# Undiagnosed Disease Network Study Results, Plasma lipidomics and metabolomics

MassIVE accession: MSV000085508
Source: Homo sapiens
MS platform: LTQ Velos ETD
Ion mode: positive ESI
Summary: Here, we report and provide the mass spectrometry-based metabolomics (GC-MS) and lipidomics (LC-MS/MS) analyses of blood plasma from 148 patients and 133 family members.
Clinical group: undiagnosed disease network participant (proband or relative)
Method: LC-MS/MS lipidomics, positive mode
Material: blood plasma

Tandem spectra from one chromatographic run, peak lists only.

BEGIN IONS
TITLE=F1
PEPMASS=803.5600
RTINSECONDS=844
221.1808 15
220.1776 76
219.1743 100
184.0730 9
END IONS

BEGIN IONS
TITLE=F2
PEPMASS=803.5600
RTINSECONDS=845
786.4370 26
785.7138 12
784.7158 5
730.4036 8
729.4877 5
221.1387 17
220.1102 83
219.1274 100
204.0985 5
203.0415 8
END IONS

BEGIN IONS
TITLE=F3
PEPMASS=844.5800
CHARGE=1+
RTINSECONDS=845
826.5853 7
788.3387 100
787.4567 14
785.4170 54
759.1373 6
732.2621 10
704.3732 6
664.4105 5
520.5369 22
502.5065 10
264.1889 20
END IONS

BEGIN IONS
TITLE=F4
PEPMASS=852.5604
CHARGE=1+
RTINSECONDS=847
843.3094 34
835.5001 100
834.5896 86
820.6304 30
806.6223 53
793.5339 37
792.7303 90
786.0117 37
767.3226 63
672.2000 23
634.3680 87
631.8776 55
628.6101 21
617.5762 58
552.4158 30
487.3630 62
454.3510 22
368.9920 24
END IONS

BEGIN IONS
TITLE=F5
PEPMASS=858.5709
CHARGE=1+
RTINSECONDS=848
840.6531 48
839.9970 11
822.5198 24
801.1478 9
800.3199 16
799.5741 27
798.6449 35
797.6542 19
774.3577 10
773.4602 50
755.7078 12
722.1536 17
687.6776 10
640.3095 100
622.2371 11
604.3430 21
422.1078 53
367.4214 12
END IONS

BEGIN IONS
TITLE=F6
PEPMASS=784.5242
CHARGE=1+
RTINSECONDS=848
770.0341 7
748.8882 7
745.8420 7
688.0060 6
676.5493 7
538.0611 7
355.0616 29
354.2598 6
268.0876 6
258.1375 7
220.1797 10
219.1741 21
192.9446 8
184.0732 100
164.0678 6
160.0288 6
96.9332 6
94.0472 5
END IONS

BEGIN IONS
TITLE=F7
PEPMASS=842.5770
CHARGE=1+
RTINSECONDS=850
824.6975 52
805.8912 16
783.7079 12
782.6893 75
781.7560 27
758.3799 35
757.5329 100
755.5463 32
751.5239 14
580.2123 6
571.2829 9
544.3542 11
522.2684 9
489.3470 6
393.0313 15
260.9195 25
216.7973 5
184.0884 11
END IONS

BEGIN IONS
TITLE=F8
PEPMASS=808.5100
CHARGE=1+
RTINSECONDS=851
808.5139 100
590.3474 9
589.3439 41
588.3411 17
372.1797 4
371.1767 37
370.1737 53
242.1597 6
241.1564 12
220.1777 7
219.1743 13
152.0067 22
END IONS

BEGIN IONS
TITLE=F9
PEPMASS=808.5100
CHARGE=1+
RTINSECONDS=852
590.2292 24
589.2384 100
588.2838 44
372.1212 5
371.0767 41
370.0581 54
242.0269 5
241.0507 10
END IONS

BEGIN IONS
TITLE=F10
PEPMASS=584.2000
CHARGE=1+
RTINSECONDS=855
313.0957 6
311.0982 6
239.0759 52
238.0800 31
237.0794 100
END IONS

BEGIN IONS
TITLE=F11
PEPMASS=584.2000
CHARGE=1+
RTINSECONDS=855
535.0406 100
373.0946 5
239.0662 13
238.0927 7
237.1031 22
END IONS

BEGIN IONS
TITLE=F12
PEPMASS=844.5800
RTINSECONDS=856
826.5067 57
814.3947 10
808.6860 14
808.0270 15
788.2956 29
786.8297 15
785.3678 100
777.5737 12
763.6872 13
759.2429 44
752.5748 10
743.4786 12
704.5221 22
703.9025 12
664.3507 46
520.5417 10
502.4717 13
264.1340 17
END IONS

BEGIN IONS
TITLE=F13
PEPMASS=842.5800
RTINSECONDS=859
824.4685 60
806.9726 15
796.6802 12
786.3888 14
783.9211 10
783.0701 17
782.1451 9
774.4174 10
762.5435 11
757.4302 95
702.4995 100
699.3527 19
682.0612 14
662.4083 12
587.3134 10
562.1024 8
535.9243 16
379.8528 11
END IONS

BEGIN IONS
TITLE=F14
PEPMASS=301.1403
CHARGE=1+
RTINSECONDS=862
255.0511 12
245.1659 5
241.0073 19
240.1886 100
213.0696 6
189.1409 5
164.9534 7
153.1459 4
123.1186 6
END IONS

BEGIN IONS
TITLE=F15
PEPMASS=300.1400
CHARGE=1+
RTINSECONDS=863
283.1556 100
282.0849 98
272.2112 7
266.1159 12
265.1698 7
258.2498 11
257.2230 6
254.0995 12
244.1134 6
242.2467 13
216.1844 12
215.1082 8
212.2336 4
200.1200 11
199.0717 5
195.1718 12
189.2086 10
126.0328 11
END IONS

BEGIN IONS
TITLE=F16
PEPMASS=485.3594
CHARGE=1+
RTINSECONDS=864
476.5358 8
468.2518 36
467.2579 100
439.2584 5
427.2765 10
426.1467 6
425.0504 18
403.1984 4
401.0855 10
399.9830 6
302.0797 8
195.0972 4
END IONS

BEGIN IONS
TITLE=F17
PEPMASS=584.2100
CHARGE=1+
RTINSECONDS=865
313.0958 5
311.0988 4
239.0761 55
238.0800 33
237.0795 100
END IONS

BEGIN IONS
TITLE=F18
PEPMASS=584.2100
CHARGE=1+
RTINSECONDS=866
535.0914 100
534.2554 11
373.0516 6
239.1153 18
238.0236 10
237.0594 28
END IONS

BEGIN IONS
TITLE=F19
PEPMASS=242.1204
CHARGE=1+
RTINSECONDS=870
225.2487 36
224.1362 100
207.1574 4
206.0538 16
205.2116 13
200.1408 28
183.0620 20
182.0411 66
180.0253 6
175.0118 4
170.1592 4
169.0379 22
166.1783 6
141.0897 10
124.1659 5
117.9878 7
98.0662 5
80.9512 14
END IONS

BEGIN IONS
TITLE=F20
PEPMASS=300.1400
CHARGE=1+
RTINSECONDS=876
283.1827 100
282.0983 89
277.1272 12
271.0234 14
265.2308 27
259.1956 8
254.2183 22
240.0572 24
229.2444 8
226.0511 32
214.8768 9
206.0272 18
200.0578 13
198.2250 11
164.9842 19
141.9917 12
139.0126 7
110.9883 15
END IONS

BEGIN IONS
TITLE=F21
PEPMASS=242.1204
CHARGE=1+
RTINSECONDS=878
225.2238 54
224.1614 100
214.2177 23
213.2517 16
207.1815 14
206.1178 16
200.0811 12
199.2335 11
198.1443 11
197.1780 12
196.1822 17
183.2254 18
182.1501 86
142.1307 21
127.0091 10
123.0613 10
121.1054 22
95.1112 15
END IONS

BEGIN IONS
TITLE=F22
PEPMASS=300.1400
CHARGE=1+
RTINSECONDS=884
282.2923 100
272.2276 18
258.1865 25
256.9884 31
256.0481 8
249.2902 9
244.2435 10
241.1381 14
231.0831 13
225.0542 8
222.2047 7
214.8776 12
172.2140 10
169.1305 8
168.0939 7
158.1336 16
138.0212 21
125.1697 8
END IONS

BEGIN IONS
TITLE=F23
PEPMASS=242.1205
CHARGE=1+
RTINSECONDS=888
232.2679 14
225.0840 87
224.1179 100
207.0312 14
200.0800 33
199.1926 13
197.0834 15
196.1628 12
184.0615 19
183.1947 13
182.2306 76
166.1210 7
164.9072 8
152.0876 8
142.0565 16
111.0551 8
95.0899 6
81.0078 9
END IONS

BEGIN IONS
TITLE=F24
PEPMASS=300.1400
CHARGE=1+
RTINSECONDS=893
283.2743 100
282.1517 64
265.0790 14
258.2754 28
254.2802 50
240.1225 15
237.0946 7
226.2551 9
210.1030 6
204.2417 5
199.1242 6
195.0797 5
190.0516 6
184.1118 15
182.1429 6
168.0419 12
112.0199 6
106.0445 7
END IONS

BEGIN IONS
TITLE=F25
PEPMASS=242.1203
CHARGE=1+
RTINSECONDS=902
225.0417 37
224.1654 100
223.1130 6
214.1663 18
206.0631 19
200.1161 22
197.2147 19
196.0897 31
186.1496 6
183.0412 11
182.1013 76
169.0846 13
165.0546 11
153.0900 11
121.0415 8
106.0610 12
100.1377 10
88.0926 7
END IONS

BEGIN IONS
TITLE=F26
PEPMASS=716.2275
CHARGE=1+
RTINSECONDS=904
429.0883 20
371.1012 6
359.0285 42
355.0697 100
341.0174 49
299.0613 20
285.0096 28
281.0512 30
266.9990 15
237.0792 71
225.0426 9
223.0638 15
207.0313 4
149.0450 9
END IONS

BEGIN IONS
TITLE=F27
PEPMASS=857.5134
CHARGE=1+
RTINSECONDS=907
615.4519 8
597.4280 90
575.4520 41
282.9694 100
END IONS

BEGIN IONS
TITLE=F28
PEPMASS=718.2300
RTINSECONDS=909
700.6946 21
699.5965 15
683.0089 71
669.1212 88
668.0916 12
667.1102 10
653.1617 10
447.0826 43
446.0992 15
445.1926 24
431.0364 100
430.0675 31
429.0627 49
373.0503 19
372.1209 10
371.1208 9
357.0255 25
355.0461 13
END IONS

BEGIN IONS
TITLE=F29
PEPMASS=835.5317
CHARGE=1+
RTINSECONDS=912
750.4912 15
691.4222 21
567.4373 64
545.4563 13
499.1019 12
445.0480 11
354.2454 12
315.0708 12
308.1703 11
293.2432 11
272.1573 11
250.0523 10
230.0580 10
185.2021 10
185.0761 28
184.0733 100
146.9821 24
END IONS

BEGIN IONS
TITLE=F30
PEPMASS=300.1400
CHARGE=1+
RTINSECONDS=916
283.1475 100
282.0283 43
273.1364 24
245.1021 12
240.1265 5
216.1703 10
167.1298 7
166.1007 11
158.9048 5
155.9929 23
139.9299 20
137.1564 11
128.0811 6
114.1319 14
100.0529 12
97.1331 9
END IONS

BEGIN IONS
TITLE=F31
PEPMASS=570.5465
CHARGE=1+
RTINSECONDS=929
553.4533 12
514.5049 4
496.4659 16
371.2301 5
328.3087 15
272.2673 100
254.2524 25
225.1441 46
158.1706 4
149.0535 7
137.0374 4
135.0352 12
123.0205 5
121.0354 5
END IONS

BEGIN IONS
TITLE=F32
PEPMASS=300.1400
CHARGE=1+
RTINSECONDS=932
283.9049 15
283.1712 100
282.1754 60
258.2682 19
241.1781 9
240.0156 18
237.1799 11
226.0539 20
224.1472 11
218.0949 6
212.0439 12
210.8422 12
208.8477 24
199.1134 6
153.1232 22
122.9221 6
111.9352 10
98.9646 9
END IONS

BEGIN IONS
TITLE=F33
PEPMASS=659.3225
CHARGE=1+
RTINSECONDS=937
650.9434 26
643.0865 5
642.4031 42
641.4813 54
640.6578 12
629.3199 8
623.3534 4
615.4622 5
601.3448 8
599.4489 9
571.5379 12
529.3906 7
524.9262 7
460.2562 8
459.3365 11
454.1448 5
453.1159 100
377.7832 5
END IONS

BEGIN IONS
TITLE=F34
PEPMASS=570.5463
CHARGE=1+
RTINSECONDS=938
553.4737 7
514.2402 43
513.2327 8
496.5148 14
458.1703 6
328.3439 15
272.2950 100
271.2320 8
254.3048 20
225.1501 55
207.2594 4
163.1432 5
149.1286 6
137.0865 6
135.0612 11
123.0616 5
120.9793 5
END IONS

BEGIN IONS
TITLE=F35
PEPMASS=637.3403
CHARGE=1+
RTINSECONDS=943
637.3417 100
431.1748 34
385.2141 3
375.1121 5
367.2035 13
337.1928 5
311.1408 7
281.1301 3
END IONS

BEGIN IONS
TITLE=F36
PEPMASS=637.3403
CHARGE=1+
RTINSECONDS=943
581.2883 6
431.1535 100
385.1912 4
375.1028 40
367.2575 11
353.2324 10
311.1349 5
297.1762 5
END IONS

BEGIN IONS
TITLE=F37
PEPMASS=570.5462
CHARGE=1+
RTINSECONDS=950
553.4142 6
514.3919 5
496.4527 15
328.2389 12
272.2162 100
271.1845 8
254.2183 22
225.1184 46
207.0793 5
149.0297 5
136.9991 6
134.9910 9
122.9965 6
120.9753 4
END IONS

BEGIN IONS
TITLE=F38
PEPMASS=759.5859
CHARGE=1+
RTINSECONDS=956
751.1749 19
742.6063 23
741.7515 100
729.8817 48
701.5795 83
700.4753 99
699.6590 59
698.8965 17
697.5151 18
618.9858 59
574.4905 23
573.5981 19
570.4520 37
504.1201 20
431.2328 19
282.0988 17
281.0452 23
184.2015 17
END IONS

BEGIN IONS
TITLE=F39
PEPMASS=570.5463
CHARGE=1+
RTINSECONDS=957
496.5055 12
328.3185 14
272.2838 100
254.2590 20
225.1928 41
149.0699 6
137.0688 5
134.9244 8
123.0251 4
END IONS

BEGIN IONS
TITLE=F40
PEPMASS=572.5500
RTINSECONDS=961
498.4953 6
497.4676 23
329.2542 18
328.2468 11
274.1889 10
273.2115 100
272.2220 98
255.2098 22
254.2245 20
226.1324 38
225.0872 54
151.0424 7
149.1136 8
137.0043 7
136.0048 7
135.0224 12
123.0005 7
121.0011 6
END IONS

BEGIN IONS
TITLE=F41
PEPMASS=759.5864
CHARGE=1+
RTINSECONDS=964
742.5300 25
741.5930 100
730.6528 37
727.5606 21
701.5577 45
700.5344 72
699.6257 35
697.6762 21
636.4155 46
635.5192 41
620.0086 33
618.7490 33
601.8768 25
503.6859 32
460.9530 21
448.8273 28
319.2784 19
184.0869 34
END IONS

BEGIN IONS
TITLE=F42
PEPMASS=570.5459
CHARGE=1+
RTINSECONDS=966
496.4962 14
328.3401 14
272.3128 100
254.3196 22
225.1651 53
207.2540 5
172.1690 5
149.1086 4
137.0352 6
135.0316 11
123.0530 5
121.1086 6
END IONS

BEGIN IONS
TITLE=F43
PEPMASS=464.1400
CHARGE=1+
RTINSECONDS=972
431.0871 31
361.0262 75
360.0277 12
359.0300 13
358.2585 4
343.0152 100
342.0147 24
341.0169 16
324.9619 7
226.8753 5
209.1089 5
199.1166 5
163.9534 5
151.0420 11
149.0446 23
END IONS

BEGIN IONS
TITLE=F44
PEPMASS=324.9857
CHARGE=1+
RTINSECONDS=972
308.2089 19
307.2813 100
306.1748 28
293.3098 17
289.3585 26
269.0521 10
268.3293 11
267.2702 17
265.2576 11
251.1454 16
237.1807 19
235.1118 9
224.9493 14
193.1387 22
181.2060 12
170.8969 10
139.0874 13
109.0785 14
END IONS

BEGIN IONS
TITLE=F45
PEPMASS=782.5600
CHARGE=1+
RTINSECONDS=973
724.6183 11
697.5050 22
186.0974 6
185.0586 22
184.0232 100
END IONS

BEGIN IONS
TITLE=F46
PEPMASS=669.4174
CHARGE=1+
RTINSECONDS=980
660.5928 6
651.4188 12
611.2307 100
609.6915 5
545.3862 28
544.5039 9
535.4396 4
END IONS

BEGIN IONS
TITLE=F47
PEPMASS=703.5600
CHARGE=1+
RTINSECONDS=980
685.4719 16
684.5194 4
186.0360 11
185.0240 31
183.9899 100
END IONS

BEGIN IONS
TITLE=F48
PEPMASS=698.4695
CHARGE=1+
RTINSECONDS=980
653.1164 6
639.4572 30
638.4537 17
611.3639 18
562.1677 6
555.3028 77
515.4637 63
514.4588 45
499.2396 100
367.6941 5
351.6911 4
304.3511 5
276.6966 4
230.9863 4
223.0455 5
148.1953 5
146.9816 17
END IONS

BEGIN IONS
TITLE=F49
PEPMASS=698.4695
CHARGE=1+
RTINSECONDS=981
681.3843 4
680.4547 5
639.4150 39
638.3575 25
611.2403 100
END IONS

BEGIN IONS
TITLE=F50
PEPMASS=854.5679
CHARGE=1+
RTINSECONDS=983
837.4614 5
836.3777 6
795.4557 15
794.4156 8
760.4418 22
759.5463 7
503.2875 5
183.9513 100
END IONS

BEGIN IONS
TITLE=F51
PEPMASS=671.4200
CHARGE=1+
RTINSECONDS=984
668.5399 27
625.4310 64
624.4291 100
557.3127 41
508.4131 26
500.2418 54
497.3295 30
376.2967 25
338.1550 24
313.2527 30
227.0547 24
221.9667 33
211.9656 25
114.9489 25
108.1318 22
102.0970 25
92.9221 27
END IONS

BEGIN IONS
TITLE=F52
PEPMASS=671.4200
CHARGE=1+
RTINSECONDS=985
661.9961 18
654.4679 32
653.5418 76
652.6690 36
626.6240 12
625.5353 20
624.6008 19
613.4172 50
612.4137 100
611.4705 53
609.5553 11
595.3500 17
583.3732 13
571.5432 14
501.4188 12
443.0966 11
345.1105 12
307.2335 11
END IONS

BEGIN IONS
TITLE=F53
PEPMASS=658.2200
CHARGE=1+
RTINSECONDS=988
311.0984 5
239.0759 40
238.0800 30
237.0794 100
163.0604 6
END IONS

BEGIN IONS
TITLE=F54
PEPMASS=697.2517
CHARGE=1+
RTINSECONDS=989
679.5524 11
638.4318 100
535.4796 5
534.4390 11
519.5662 4
517.5229 16
516.4347 14
514.4422 4
END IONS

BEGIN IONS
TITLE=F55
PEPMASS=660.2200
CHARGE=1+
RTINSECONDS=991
313.0954 7
241.0721 14
240.0770 23
239.0758 100
238.0797 56
237.0793 93
165.0566 4
163.0604 8
END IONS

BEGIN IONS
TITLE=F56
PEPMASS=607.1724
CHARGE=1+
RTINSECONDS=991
385.1163 4
359.0280 4
341.0172 6
311.0977 23
299.0613 19
281.0511 28
241.0377 5
237.0793 54
225.0427 17
221.0846 9
207.0325 6
181.0710 19
163.0604 100
149.0448 20
END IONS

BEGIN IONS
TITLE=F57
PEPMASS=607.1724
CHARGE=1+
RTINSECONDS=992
589.5204 5
588.5400 4
551.2973 14
429.1391 5
385.0859 82
311.0794 89
280.9963 4
237.0676 100
181.0187 6
163.0107 82
149.0779 4
132.9443 8
END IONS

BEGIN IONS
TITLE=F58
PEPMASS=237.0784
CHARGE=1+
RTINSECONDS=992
219.9153 5
219.1723 100
218.0711 20
209.0587 8
201.1902 5
195.0416 25
191.1427 20
181.1051 6
179.1865 10
171.2201 25
161.1776 6
139.0156 10
136.8310 8
123.0577 7
109.1063 10
105.1424 10
104.0238 66
END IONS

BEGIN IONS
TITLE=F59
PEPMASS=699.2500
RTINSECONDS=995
682.4557 8
681.4919 45
680.6531 16
663.2089 11
657.6575 13
655.6708 7
640.7021 16
639.5024 100
638.2131 7
625.6488 9
623.6913 7
617.4584 7
596.5912 9
516.7288 7
465.3932 8
411.2805 7
309.7166 6
225.0812 10
END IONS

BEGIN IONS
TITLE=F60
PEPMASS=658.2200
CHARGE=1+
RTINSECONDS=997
311.0972 5
239.0758 39
238.0800 30
237.0793 100
163.0603 7
END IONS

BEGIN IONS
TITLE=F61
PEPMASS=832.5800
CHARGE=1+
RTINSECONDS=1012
814.7651 6
773.4554 5
636.3898 7
607.2562 14
604.2188 17
603.2871 8
592.4199 6
451.2961 9
450.2113 6
354.9539 7
185.9654 10
184.9875 20
183.9762 100
END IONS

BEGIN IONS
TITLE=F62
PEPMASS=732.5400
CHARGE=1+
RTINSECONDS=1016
732.5370 4
591.5135 7
186.0287 13
185.0155 32
184.0012 100
END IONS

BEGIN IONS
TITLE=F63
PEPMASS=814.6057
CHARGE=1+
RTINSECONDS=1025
796.5729 10
791.8155 4
778.9587 5
775.7768 5
755.4673 12
631.4695 100
609.4837 16
487.3495 4
465.5555 4
432.4883 4
398.9665 5
184.0735 51
146.9817 41
136.1042 4
96.1095 5
END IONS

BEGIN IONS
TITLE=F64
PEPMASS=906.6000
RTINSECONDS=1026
889.5364 24
888.8140 30
848.5831 30
847.5594 32
846.5919 9
830.5047 60
668.4846 9
646.6922 14
628.4486 28
627.5391 100
524.4474 10
506.5859 28
464.4506 10
429.1156 21
355.0725 14
341.1621 23
287.1029 62
281.0588 9
END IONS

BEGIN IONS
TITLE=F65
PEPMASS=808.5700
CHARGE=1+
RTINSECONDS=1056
749.4780 11
748.4635 38
747.4927 9
624.5118 5
185.0112 18
184.0215 100
END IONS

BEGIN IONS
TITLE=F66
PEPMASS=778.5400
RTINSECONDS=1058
778.5364 27
719.4618 53
595.4697 100
573.4878 32
146.9818 59
END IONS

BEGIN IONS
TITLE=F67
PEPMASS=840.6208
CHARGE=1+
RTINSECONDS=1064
822.7181 11
808.5443 23
805.6707 6
804.5967 12
793.4620 6
782.5485 100
781.5106 68
780.4585 13
755.5790 11
699.6221 6
657.5879 12
655.4667 17
654.5145 6
567.4645 6
560.1306 13
556.2756 10
502.2639 12
500.2024 9
END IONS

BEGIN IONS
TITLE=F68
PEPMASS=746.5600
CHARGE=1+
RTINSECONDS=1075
622.4486 13
186.0089 9
185.0295 23
183.9988 100
END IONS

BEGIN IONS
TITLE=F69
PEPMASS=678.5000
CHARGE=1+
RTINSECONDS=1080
537.4784 100
536.4760 13
535.4724 11
209.1903 4
184.0733 8
121.1009 5
109.1010 4
95.0853 4
END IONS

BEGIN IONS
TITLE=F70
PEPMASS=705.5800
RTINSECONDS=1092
186.0776 11
185.0769 25
184.0733 100
END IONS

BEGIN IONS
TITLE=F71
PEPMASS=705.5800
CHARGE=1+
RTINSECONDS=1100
186.0777 11
185.0769 26
184.0733 100
END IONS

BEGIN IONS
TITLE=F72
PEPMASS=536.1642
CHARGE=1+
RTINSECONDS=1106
415.0370 46
359.0286 12
344.9765 19
341.0177 17
326.9660 14
299.0617 69
281.0512 100
239.0951 4
225.0430 5
223.0638 11
221.0844 15
167.0555 7
149.0449 53
147.0657 15
END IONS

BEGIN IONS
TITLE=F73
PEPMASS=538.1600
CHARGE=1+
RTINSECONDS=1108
417.0348 94
416.0368 14
415.0364 14
361.0257 16
346.9737 22
343.0152 18
328.9626 16
301.0590 73
300.0620 31
299.0614 58
283.0483 100
282.0515 40
281.0511 84
223.0653 14
221.0846 15
151.0416 21
149.0448 76
147.0656 22
END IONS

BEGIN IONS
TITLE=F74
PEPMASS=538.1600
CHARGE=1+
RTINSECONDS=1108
521.0066 100
505.0598 43
504.3479 4
301.0196 4
283.0144 12
282.0108 5
281.0255 10
END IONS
